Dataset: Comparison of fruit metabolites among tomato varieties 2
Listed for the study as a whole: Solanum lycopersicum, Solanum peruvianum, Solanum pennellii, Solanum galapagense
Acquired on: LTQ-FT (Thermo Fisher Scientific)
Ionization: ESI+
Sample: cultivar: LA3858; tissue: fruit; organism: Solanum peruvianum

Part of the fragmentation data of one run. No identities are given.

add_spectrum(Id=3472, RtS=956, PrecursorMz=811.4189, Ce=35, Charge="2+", mass=np.array([666.1846,680.2060,681.0270,722.7872,736.7816,737.4553,788.5244,793.5306,1066.4702,1165.5691]), y=np.array([125,510,134,131,1000,329,199,79,81,176]))

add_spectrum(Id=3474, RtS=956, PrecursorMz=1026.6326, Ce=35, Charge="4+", mass=np.array([967.3134,982.3591,989.3446,991.7577,993.6157,994.3828,1010.1174,1291.9265,1313.0311,1324.4548]), y=np.array([515,573,829,528,1000,510,528,666,574,590]))

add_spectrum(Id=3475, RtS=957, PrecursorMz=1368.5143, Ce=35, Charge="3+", mass=np.array([1288.5815,1294.2563,1308.0159,1312.6877,1324.3872,1330.3254,1344.9441,1347.7747,1350.5393,1683.2335]), y=np.array([213,407,397,284,334,382,510,302,1000,399]))

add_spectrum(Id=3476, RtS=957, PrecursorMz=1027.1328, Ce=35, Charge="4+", mass=np.array([989.3661,993.9714,1006.8142,1008.8789,1009.5393,1117.0779,1312.9315,1318.7064,1324.5536,1330.9114]), y=np.array([378,233,225,361,240,221,318,641,1000,226]))

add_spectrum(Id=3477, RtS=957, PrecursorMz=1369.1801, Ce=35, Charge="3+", mass=np.array([1311.9680,1312.8608,1318.5658,1324.5767,1341.5925,1344.9719,1345.6514,1348.2980,1350.8081,1683.7271]), y=np.array([234,298,547,615,293,741,202,244,1000,347]))

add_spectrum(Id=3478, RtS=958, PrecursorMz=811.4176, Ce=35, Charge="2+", mass=np.array([666.2274,680.2366,680.9959,722.9708,736.9354,788.3629,789.0233,793.6912,1164.6560,1165.5471]), y=np.array([118,426,109,128,1000,126,86,114,121,164]))

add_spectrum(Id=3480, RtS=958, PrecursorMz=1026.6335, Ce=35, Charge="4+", mass=np.array([968.9928,971.2040,1006.5212,1008.6077,1122.9429,1306.4048,1309.8949,1318.3247,1324.0695,1330.5146]), y=np.array([425,344,662,650,443,417,430,561,1000,501]))

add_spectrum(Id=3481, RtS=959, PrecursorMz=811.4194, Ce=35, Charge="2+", mass=np.array([666.5253,680.2227,681.0031,722.8521,728.0036,736.7475,737.5135,788.4824,1165.5806,1222.5360]), y=np.array([144,582,194,128,76,1000,323,283,216,97]))

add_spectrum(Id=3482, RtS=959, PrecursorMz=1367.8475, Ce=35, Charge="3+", mass=np.array([1232.3896,1267.7427,1295.8387,1307.5693,1313.4369,1324.3574,1332.6475,1345.0679,1350.5100,1826.2874]), y=np.array([357,396,449,455,730,511,653,970,1000,443]))

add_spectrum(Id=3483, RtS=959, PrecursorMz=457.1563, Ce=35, mass=np.array([229.1287,295.0766,349.8695,370.2509,385.2166,386.2574,400.2908,412.1800,439.1611,440.1292]), y=np.array([204,375,510,432,236,242,370,582,323,1000]))

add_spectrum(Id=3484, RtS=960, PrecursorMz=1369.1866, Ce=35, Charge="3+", mass=np.array([1312.7305,1318.6096,1324.5422,1330.6296,1341.7725,1345.1261,1348.0548,1350.5867,1351.2454,1591.3741]), y=np.array([451,863,744,238,425,1000,368,628,510,341]))

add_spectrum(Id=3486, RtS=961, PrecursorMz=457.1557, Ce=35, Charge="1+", mass=np.array([215.1910,295.1156,325.0403,349.6960,370.2928,400.1765,436.7716,439.0979,440.2240,447.9250]), y=np.array([298,244,312,456,251,378,232,314,1000,388]))
